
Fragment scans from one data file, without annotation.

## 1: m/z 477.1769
m/z       intensità
232.130   100
194.140   42
198.008   37

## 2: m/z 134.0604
m/z       intensità
118.066   100

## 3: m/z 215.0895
m/z       intensità
155.069   100

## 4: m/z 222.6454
m/z       intensità
186.122   100

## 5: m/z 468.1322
m/z       intensità
214.063   100

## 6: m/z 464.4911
m/z       intensità
381.703   100
191.627   58

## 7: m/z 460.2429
m/z       intensità
359.207   100
300.677   88
320.181   62
340.173   36
205.121   32
456.919   30

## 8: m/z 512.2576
m/z       intensità
297.131   100

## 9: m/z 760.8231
m/z       intensità
397.897   100
465.884   82
556.862   70
624.849   57
692.836   50

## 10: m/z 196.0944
m/z       intensità
164.931   100

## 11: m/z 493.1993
m/z       intensità
302.151   100
457.260   47

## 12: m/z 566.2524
m/z       intensità
544.286   100
302.208   76

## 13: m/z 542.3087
m/z       intensità
363.185   100
252.663   4

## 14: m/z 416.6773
m/z       intensità
405.685   100

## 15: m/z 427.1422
m/z       intensità
166.048   100

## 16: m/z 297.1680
m/z       intensità
257.175   100
239.164   43
177.583   32

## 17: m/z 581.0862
m/z       intensità
259.566   100

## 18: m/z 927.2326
m/z       intensità
342.117   100

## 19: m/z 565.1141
m/z       intensità
400.079   100

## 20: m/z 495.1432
m/z       intensità
287.092   100

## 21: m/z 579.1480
m/z       intensità
401.087   100

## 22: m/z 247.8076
m/z       intensità
152.111   100
224.133   44
216.142   33
223.137   25
178.113   18

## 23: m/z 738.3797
m/z       intensità
265.155   100
201.148   43
405.215   42
387.725   16

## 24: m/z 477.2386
m/z       intensità
302.208   100

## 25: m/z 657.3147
m/z       intensità
589.315   100

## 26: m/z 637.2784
m/z       intensità
194.139   100
205.118   37

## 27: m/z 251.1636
m/z       intensità
208.649   100

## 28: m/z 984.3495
m/z       intensità
926.344   100

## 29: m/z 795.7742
m/z       intensità
543.502   100

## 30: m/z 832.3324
m/z       intensità
259.131   100
331.184   47
241.132   42
402.227   11
292.158   6

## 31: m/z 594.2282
m/z       intensità
447.146   100

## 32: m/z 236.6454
m/z       intensità
221.643   100

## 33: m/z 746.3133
m/z       intensità
428.202   100
360.125   62
345.136   58
500.224   48
396.180   45
570.234   41
286.149   39
186.102   37
467.213   36
584.262   29
453.170   25
415.190   25
274.188   22
598.303   20
382.166   14
665.283   6
252.151   6

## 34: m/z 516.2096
m/z       intensità
271.141   100

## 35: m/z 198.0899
m/z       intensità
160.052   100
184.074   12

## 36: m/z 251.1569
m/z       intensità
214.612   100
185.103   56

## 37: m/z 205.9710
m/z       intensità
197.982   100

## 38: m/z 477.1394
m/z       intensità
278.560   100

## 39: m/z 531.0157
m/z       intensità
327.053   100
395.041   38
259.065   26
177.062   8

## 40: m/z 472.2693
m/z       intensità
436.735   100

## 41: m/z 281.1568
m/z       intensità
230.145   100
193.115   55
259.150   51
207.114   45
267.150   28
186.107   23

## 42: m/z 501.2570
m/z       intensità
396.207   100
384.191   42
210.811   17

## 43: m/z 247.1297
m/z       intensità
182.082   100
123.055   75
219.135   75

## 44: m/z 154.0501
m/z       intensità
124.040   100

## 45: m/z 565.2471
m/z       intensità
413.125   100

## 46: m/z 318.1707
m/z       intensità
297.109   100
305.155   66
312.164   55
270.833   12

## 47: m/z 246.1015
m/z       intensità
163.545   100

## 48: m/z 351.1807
m/z       intensità
342.176   100
328.854   12

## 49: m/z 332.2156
m/z       intensità
320.130   100

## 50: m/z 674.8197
m/z       intensità
451.223   100
374.191   80
514.749   64
249.673   13

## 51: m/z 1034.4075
m/z       intensità
772.816   100
756.843   32
1021.757  11
510.554   9

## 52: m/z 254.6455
m/z       intensità
193.132   100

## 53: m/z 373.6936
m/z       intensità
266.156   100
333.178   73
201.146   49
248.133   47
342.941   26
347.681   23
336.689   18
288.828   12

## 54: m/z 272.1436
m/z       intensità
108.572   100
116.570   96
181.616   47
257.135   19
213.098   10
243.111   6

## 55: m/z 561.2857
m/z       intensità
257.160   100

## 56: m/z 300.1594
m/z       intensità
138.108   100
210.128   63
173.626   60
188.631   49
209.133   24

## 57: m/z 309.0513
m/z       intensità
85.510    100

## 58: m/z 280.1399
m/z       intensità
262.130   100

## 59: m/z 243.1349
m/z       intensità
161.558   100

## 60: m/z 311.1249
m/z       intensità
189.124   100
275.008   33
244.013   17
213.981   7

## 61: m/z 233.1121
m/z       intensità
72.081    100

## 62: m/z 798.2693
m/z       intensità
778.286   100
790.284   24

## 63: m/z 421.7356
m/z       intensità
257.168   100
241.658   19
356.714   19

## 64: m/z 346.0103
m/z       intensità
311.954   100
153.992   66

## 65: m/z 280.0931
m/z       intensità
150.015   100
178.010   64
271.041   48

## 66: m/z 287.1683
m/z       intensità
219.130   100

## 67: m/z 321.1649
m/z       intensità
257.173   100

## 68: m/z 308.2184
m/z       intensità
146.166   100
182.779   13

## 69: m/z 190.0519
m/z       intensità
169.537   100
126.055   100

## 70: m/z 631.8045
m/z       intensità
172.037   100
187.061   72
197.057   49

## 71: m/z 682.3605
m/z       intensità
444.244   100
105.070   52
456.739   48

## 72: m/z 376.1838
m/z       intensità
314.176   100
286.670   93
179.128   29
304.508   11

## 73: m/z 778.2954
m/z       intensità
532.515   100

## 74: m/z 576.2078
m/z       intensità
320.088   100
